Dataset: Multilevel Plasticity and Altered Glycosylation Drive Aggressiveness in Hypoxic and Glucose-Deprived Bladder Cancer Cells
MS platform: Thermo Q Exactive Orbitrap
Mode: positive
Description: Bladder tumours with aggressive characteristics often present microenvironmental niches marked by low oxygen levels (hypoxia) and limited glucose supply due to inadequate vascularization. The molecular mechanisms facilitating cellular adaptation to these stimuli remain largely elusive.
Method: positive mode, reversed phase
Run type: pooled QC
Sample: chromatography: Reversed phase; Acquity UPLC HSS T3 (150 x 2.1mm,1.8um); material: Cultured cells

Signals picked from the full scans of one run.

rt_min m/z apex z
8.46 195.1378 4.5e4 -
8.46 85.0654 4.5e4 -
8.46 189.1102 4.4e4 -
8.49 286.2375 1.4e5 -
8.49 105.0339 9.3e4 -
8.49 214.1260 4.0e4 -
8.49 408.3620 3.8e4 -
8.49 429.4282 3.8e4 -
8.55 109.0845 5.1e4 -
8.55 235.2055 5.1e4 -
8.55 136.0048 5.0e4 -
8.55 206.0995 4.0e4 -
8.58 273.1669 5.1e4 -
8.58 138.0912 4.7e4 -
8.60 239.0701 2.6e5 -
8.60 397.0954 1.9e5 -
8.60 132.0808 1.6e5 -
8.60 358.2009 1.1e5 -
8.60 412.2477 1.0e5 -
8.60 188.9576 5.0e4 -
8.60 165.1274 4.7e4 -
8.60 124.0759 4.6e4 -
8.62 259.1902 1.6e5 -
8.62 197.1536 4.1e4 -
8.62 117.0913 4.0e4 -
8.64 369.2243 1.4e5 -
8.64 506.3603 5.9e4 -
8.64 544.4873 5.7e4 -
8.64 446.3778 4.6e4 -
8.64 463.3960 3.9e4 -
8.66 151.0752 4.5e4 -
8.66 477.4661 4.2e4 -
8.69 173.0785 2.6e5 -
8.69 456.4042 1.5e5 -
8.69 251.2003 1.1e5 -
8.69 123.0918 7.8e4 -
8.69 168.1243 6.2e4 -
8.71 118.1058 6.7e4 -
8.75 287.0336 1.4e5 -
8.75 388.1599 1.2e5 -
8.75 327.1183 1.1e5 -
8.75 144.0205 1.1e5 -
8.75 172.0517 1.0e5 -
8.75 145.9854 8.7e4 -
8.75 422.1102 7.7e4 -
8.77 343.0961 2.8e5 -
8.77 246.0069 2.6e5 -
8.77 290.1435 2.6e5 -
8.77 442.4405 2.5e5 1
8.77 155.5285 2.5e5 -
8.77 478.4405 2.4e5 -
8.77 658.2517 2.1e5 -
8.77 347.1336 2.0e5 -
8.77 290.6444 1.6e5 -
8.77 518.4715 1.4e5 -
8.77 327.6315 1.4e5 -
8.77 419.1131 1.2e5 -
8.77 495.4754 1.2e5 -
8.77 512.4753 1.1e5 -
8.77 381.0838 1.0e5 -
8.77 271.0559 9.0e4 -
8.80 444.6955 2.8e5 -
8.80 480.4561 2.8e5 -
8.80 134.0600 2.5e5 -
8.80 464.4248 2.5e5 1
8.80 209.0883 2.4e5 -
8.80 147.5401 2.3e5 -
8.80 342.1668 2.2e5 -
8.80 136.0310 1.8e5 -
8.80 207.5709 1.7e5 -
8.80 192.0942 1.7e5 -
8.80 455.4439 1.3e5 -
8.80 675.5415 1.1e5 -
8.80 451.4126 8.4e4 -
8.80 463.4126 6.3e4 -
8.82 546.5033 1.3e5 -
8.82 284.1658 1.0e5 -
8.82 421.1275 1.0e5 -
8.82 301.1262 7.3e4 -
8.82 431.0983 7.2e4 -
8.82 156.1383 6.4e4 -
8.82 514.4400 5.8e4 -
8.84 468.4562 2.6e5 1
8.84 467.4441 1.3e5 -
8.84 136.0164 1.2e5 -
8.84 136.0170 1.2e5 -
8.84 453.4283 1.1e5 -
8.84 479.4436 9.6e4 -
8.84 519.4760 7.1e4 -
8.84 708.5427 5.7e4 -
8.84 500.4247 5.5e4 -
8.86 228.2319 9.0e4 -
8.86 502.4403 8.4e4 -
8.86 427.4125 6.2e4 -
8.88 99.5127 7.2e4 -
8.88 103.0394 7.1e4 -
8.88 255.9438 7.0e4 -
8.91 149.0315 1.4e5 -
8.91 99.5316 1.1e5 -
8.91 524.3709 1.1e5 -
8.91 238.9428 8.2e4 -
8.91 94.5465 5.7e4 -
8.91 120.0890 5.0e4 -
8.93 297.2419 9.0e4 -
8.93 279.2313 6.7e4 -
8.93 610.1828 6.1e4 -
8.93 153.0326 6.0e4 -
8.93 208.0392 4.7e4 -
8.93 211.1327 4.2e4 -
8.95 201.9757 5.4e4 -
8.95 207.1743 5.3e4 -
8.97 307.2263 2.2e5 -
8.97 324.2529 2.2e5 -
8.99 278.2686 2.2e5 -
8.99 327.2502 7.4e4 -
8.99 140.9956 6.6e4 -
9.02 283.2240 2.3e5 -
9.02 107.0706 1.2e5 -
9.02 179.1178 6.7e4 -
9.02 142.9763 6.3e4 -
9.04 153.0909 2.0e5 -
9.04 273.2057 2.0e5 -
9.04 89.0603 7.5e4 -
9.04 533.4917 7.3e4 -
9.04 198.9783 5.9e4 -
9.04 147.0916 4.9e4 -
9.06 481.4596 1.1e5 -
9.06 137.0960 7.4e4 -
9.06 408.3620 5.2e4 -
9.06 193.1587 4.7e4 -
9.06 157.1046 4.5e4 -
9.08 228.2320 2.4e5 -
9.08 484.4876 1.6e5 -
9.08 336.3104 1.0e5 -
9.08 380.3374 5.9e4 -
9.08 81.0705 5.8e4 -
9.08 165.0910 5.4e4 -
9.08 110.0603 5.4e4 -
9.11 812.6052 4.9e4 -
9.13 378.2660 1.5e5 -
9.20 436.3546 1.8e5 -
9.20 369.1248 8.5e4 -
9.20 209.1536 6.4e4 -
9.20 138.0912 5.9e4 -
9.20 214.1260 4.9e4 -
9.22 299.2578 1.7e5 -
9.22 170.1175 1.6e5 -
9.22 326.2685 1.2e5 -
9.22 370.2949 1.1e5 -
9.22 414.3212 7.0e4 -
9.22 321.2400 6.4e4 -
9.27 492.4560 2.2e5 -
9.27 537.1655 5.6e4 -
9.29 705.5242 1.2e5 -
9.29 90.0919 6.0e4 -
9.29 181.1221 4.9e4 -
9.29 537.4522 4.2e4 -
9.31 291.2313 1.0e5 -
9.31 170.1538 4.8e4 -
9.31 832.5819 4.7e4 -
9.33 441.4282 9.4e4 -
9.33 159.1572 4.6e4 -
9.36 809.5854 1.2e5 -
9.36 792.5867 1.2e5 -
9.36 149.0184 6.5e4 -
9.36 392.2873 6.4e4 -
9.36 812.6043 5.6e4 -
9.36 471.4752 5.3e4 -
9.36 188.1433 4.7e4 -
9.36 514.4406 4.7e4 -
9.38 782.5662 2.0e5 1
9.38 678.5048 7.2e4 -
9.38 305.2472 6.1e4 -
9.38 533.4368 4.6e4 -
9.40 283.2629 6.2e4 -
9.40 514.4831 4.7e4 -
9.42 528.4982 9.1e4 -
9.42 516.4558 8.4e4 -
9.42 164.1070 4.8e4 -
9.42 221.1535 4.5e4 -
9.45 149.1324 4.3e4 -
9.45 500.4255 4.2e4 -
9.47 173.0785 2.3e5 -
9.47 808.5818 2.2e5 -
9.47 383.0703 1.1e5 -
9.47 116.0531 8.8e4 -
9.47 149.0295 5.7e4 -
9.49 704.5209 2.4e5 -
9.49 172.1155 1.7e5 -
9.49 424.0967 8.0e4 -
9.49 505.4595 5.4e4 -
9.49 563.4285 4.2e4 -
9.51 425.2142 1.5e5 -
9.51 483.4754 9.4e4 -
9.51 658.5082 5.0e4 -
9.51 235.1691 4.5e4 -
9.51 576.4803 4.5e4 -
9.54 293.2472 2.4e5 -
9.54 520.4872 2.1e5 -
9.54 488.4247 1.0e5 -
